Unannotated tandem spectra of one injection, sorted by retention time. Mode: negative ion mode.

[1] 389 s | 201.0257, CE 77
peakList = [(59.0139,100),(61.9885,6),(157.0359,7),(201.0260,4)]

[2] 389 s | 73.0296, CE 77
peakList = [(45.8168,5),(73.0296,100)]

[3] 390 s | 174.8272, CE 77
peakList = [(86.4939,4),(95.8876,5),(127.4123,4),(174.8285,100)]

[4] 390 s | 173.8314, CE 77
peakList = [(69.8945,22),(173.8318,100)]

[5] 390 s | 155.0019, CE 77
peakList = [(40.9689,100),(43.8366,87),(47.8391,87),(56.3596,97),(66.7636,87),(69.2638,90),(117.8135,95),(133.4688,95)]

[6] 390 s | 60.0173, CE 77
peakList = [(60.0173,100)]

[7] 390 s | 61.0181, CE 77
peakList = [(61.0181,100)]

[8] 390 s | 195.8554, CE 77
peakList = [(45.9934,4),(61.9884,100),(195.8556,3)]

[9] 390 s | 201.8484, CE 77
peakList = [(59.0139,70),(60.0175,8),(61.9885,100),(158.0367,6),(173.9604,6)]

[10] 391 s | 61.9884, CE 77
peakList = [(45.9935,7),(61.9885,100)]

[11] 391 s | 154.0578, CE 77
peakList = [(47.9995,100),(105.0507,2),(154.0577,4)]

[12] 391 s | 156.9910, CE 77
peakList = [(43.3398,5),(43.7211,5),(48.8469,6),(49.6419,6),(59.0140,100),(66.2726,6),(66.4720,5)]

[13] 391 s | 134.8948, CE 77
peakList = [(42.9709,7),(92.0259,10),(99.9259,15),(134.8947,100)]

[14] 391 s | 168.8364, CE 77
peakList = [(42.5155,1),(47.5726,2),(50.1888,2),(51.7407,1),(85.2619,2),(101.7206,2),(132.8633,2),(147.5017,2),(168.8365,100)]

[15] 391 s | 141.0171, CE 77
peakList = [(59.0139,100)]

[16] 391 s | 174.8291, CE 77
peakList = [(40.5965,4),(57.6493,4),(101.1797,5),(139.5741,4),(174.8288,100)]

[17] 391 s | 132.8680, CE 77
peakList = [(81.8682,3),(95.0303,3),(132.8681,100)]

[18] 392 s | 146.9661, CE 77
peakList = [(45.9936,4),(61.9884,100)]

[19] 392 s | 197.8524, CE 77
peakList = [(45.9935,3),(61.9885,100)]

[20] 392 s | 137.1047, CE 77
peakList = [(43.9821,2),(90.0964,2),(137.1047,100)]

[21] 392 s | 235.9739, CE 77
peakList = [(59.0139,100),(64.6250,8),(95.5255,9),(151.5745,10),(183.9133,9)]

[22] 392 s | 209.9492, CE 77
peakList = [(49.9383,10),(52.7005,9),(61.9884,100),(63.4252,10),(138.6002,9),(209.9500,21)]

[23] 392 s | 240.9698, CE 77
peakList = [(59.0139,100),(72.1046,22),(197.8422,23)]

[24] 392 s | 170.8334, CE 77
peakList = [(58.9595,1),(89.0240,1),(170.8335,100)]

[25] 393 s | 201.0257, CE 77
peakList = [(59.0139,100),(61.9883,3),(157.0364,7),(201.0269,5)]

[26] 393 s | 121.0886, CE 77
peakList = [(48.0970,5),(59.2059,5),(106.9608,5),(116.2948,4),(121.0887,100)]

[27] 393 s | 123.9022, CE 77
peakList = [(52.0993,7),(54.3385,7),(103.2529,7),(106.2238,8),(123.9024,100)]

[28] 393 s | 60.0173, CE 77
peakList = [(60.0173,100)]

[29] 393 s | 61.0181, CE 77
peakList = [(61.0182,100)]

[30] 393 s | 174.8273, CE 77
peakList = [(50.6273,4),(135.8142,4),(151.0431,4),(174.8287,100)]

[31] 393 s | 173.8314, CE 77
peakList = [(66.6890,36),(101.2344,36),(108.8578,41),(172.0730,33),(173.8318,100)]

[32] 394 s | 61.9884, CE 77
peakList = [(45.9935,7),(61.9885,100)]

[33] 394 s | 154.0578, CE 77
peakList = [(47.9995,100),(105.0506,2),(154.0579,4)]

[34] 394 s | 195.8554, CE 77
peakList = [(45.9935,3),(61.9884,100),(92.5322,2),(95.4831,2),(101.1539,2),(195.8567,2)]

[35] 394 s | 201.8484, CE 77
peakList = [(54.8673,7),(59.0139,74),(60.0173,12),(61.9884,100),(63.1951,7),(71.5924,7),(71.7859,7),(74.5260,6),(147.6087,7),(176.3871,8)]

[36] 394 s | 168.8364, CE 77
peakList = [(41.4356,2),(42.7305,2),(43.0841,1),(46.1975,1),(71.1061,2),(168.8366,100)]

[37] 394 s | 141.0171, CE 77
peakList = [(59.0140,100)]

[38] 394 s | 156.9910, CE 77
peakList = [(59.0139,100),(84.0481,6)]

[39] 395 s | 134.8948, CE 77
peakList = [(42.5759,5),(59.7156,5),(99.9257,20),(134.8946,100)]

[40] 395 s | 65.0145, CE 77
peakList = [(65.0147,100)]

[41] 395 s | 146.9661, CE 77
peakList = [(45.9936,5),(61.9884,100)]

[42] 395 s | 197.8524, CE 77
peakList = [(45.9937,2),(61.9885,100),(179.8182,2),(197.8530,3)]

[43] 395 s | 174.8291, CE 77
peakList = [(83.1204,5),(103.2167,4),(106.4390,4),(115.6348,4),(147.2769,5),(174.8289,100)]

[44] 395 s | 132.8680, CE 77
peakList = [(50.5545,3),(66.8458,4),(132.8681,100)]

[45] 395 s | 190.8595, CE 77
peakList = [(80.9724,26),(95.2834,24),(103.9966,22),(106.7923,23),(144.8668,100)]

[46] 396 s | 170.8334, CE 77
peakList = [(42.7402,1),(47.0662,1),(47.3465,1),(64.4856,1),(65.6643,1),(103.6663,1),(138.7465,1),(170.8335,100)]

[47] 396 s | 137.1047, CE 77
peakList = [(66.9613,2),(137.1048,100)]

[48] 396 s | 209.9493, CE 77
peakList = [(47.9629,8),(61.9885,100),(82.9670,7),(209.9491,9)]

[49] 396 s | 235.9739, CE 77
peakList = [(52.6485,10),(58.0350,11),(59.0139,100),(94.7124,11)]

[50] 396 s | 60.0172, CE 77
peakList = [(60.0173,100)]

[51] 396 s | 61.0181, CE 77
peakList = [(61.0182,100)]

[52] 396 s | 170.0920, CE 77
peakList = [(72.0093,47),(109.0756,17),(134.8660,22),(153.0657,100),(170.0931,59)]

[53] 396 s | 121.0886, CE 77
peakList = [(41.0430,4),(45.1311,5),(48.3771,4),(116.7958,4),(121.0888,100)]

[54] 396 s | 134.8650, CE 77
peakList = [(99.9260,11),(120.8820,3),(134.8656,100)]

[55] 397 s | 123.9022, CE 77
peakList = [(75.0337,7),(94.0302,11),(106.8983,7),(123.9023,100)]

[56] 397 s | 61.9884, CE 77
peakList = [(45.9935,7),(61.9885,100)]

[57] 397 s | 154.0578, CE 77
peakList = [(47.9995,100),(154.0581,6)]

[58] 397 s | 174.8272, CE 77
peakList = [(40.5556,5),(48.6468,5),(65.4931,6),(72.6343,5),(78.1884,6),(174.8287,100)]

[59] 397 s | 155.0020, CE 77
peakList = [(44.8045,100),(50.3900,85)]

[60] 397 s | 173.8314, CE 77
peakList = [(50.6819,58),(51.6966,63),(52.3922,64),(65.8039,62),(66.4811,59),(80.1130,64),(136.6171,71),(173.8318,100)]

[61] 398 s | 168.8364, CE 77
peakList = [(52.4296,2),(53.5063,2),(54.6174,2),(59.4626,2),(62.8810,2),(63.2541,2),(86.4222,2),(91.7509,2),(115.9883,2),(132.5765,2),(168.8366,100)]

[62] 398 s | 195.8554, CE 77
peakList = [(45.7861,3),(45.9934,4),(61.9884,100),(62.1471,3),(82.5252,3),(94.7645,3),(102.6290,3),(130.0378,3)]

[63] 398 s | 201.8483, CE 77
peakList = [(59.0138,80),(60.0175,12),(61.9884,100),(194.1756,10)]

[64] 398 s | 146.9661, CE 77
peakList = [(45.9935,4),(61.9885,100)]

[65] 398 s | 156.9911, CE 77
peakList = [(43.6364,7),(46.2676,6),(51.7921,6),(59.0139,100),(66.4322,7),(82.4814,7),(132.7958,8)]

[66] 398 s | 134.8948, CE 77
peakList = [(43.2097,4),(43.5940,4),(55.3964,4),(55.5031,4),(57.7052,4),(61.2569,4),(66.5022,4),(67.6137,4),(68.1305,5),(99.9261,14),(134.8948,100)]

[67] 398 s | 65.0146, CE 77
peakList = [(65.0146,100)]

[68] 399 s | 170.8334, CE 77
peakList = [(79.0640,1),(100.0708,1),(115.1130,1),(170.8335,100)]

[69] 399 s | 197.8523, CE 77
peakList = [(45.9936,3),(56.4948,2),(61.9885,100),(85.2586,2),(177.5342,2),(197.8525,3)]

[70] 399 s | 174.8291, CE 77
peakList = [(49.2178,5),(52.2710,5),(71.8525,5),(75.2940,5),(128.8082,6),(158.7131,5),(174.8288,100)]

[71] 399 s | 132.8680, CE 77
peakList = [(63.6472,3),(65.6634,3),(132.8681,100)]

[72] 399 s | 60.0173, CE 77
peakList = [(60.0173,100)]

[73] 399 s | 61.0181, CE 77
peakList = [(61.0182,100)]

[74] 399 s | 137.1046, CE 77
peakList = [(51.0180,2),(68.9108,2),(93.0460,3),(99.9256,3),(137.1047,100)]

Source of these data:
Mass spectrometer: Thermo Orbitrap Exploris 240
Preparation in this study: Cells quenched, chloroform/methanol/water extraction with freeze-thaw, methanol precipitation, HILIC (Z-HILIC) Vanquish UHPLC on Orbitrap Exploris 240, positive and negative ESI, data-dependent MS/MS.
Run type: pooled QC
Sample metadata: material: Bacterial cells
Project: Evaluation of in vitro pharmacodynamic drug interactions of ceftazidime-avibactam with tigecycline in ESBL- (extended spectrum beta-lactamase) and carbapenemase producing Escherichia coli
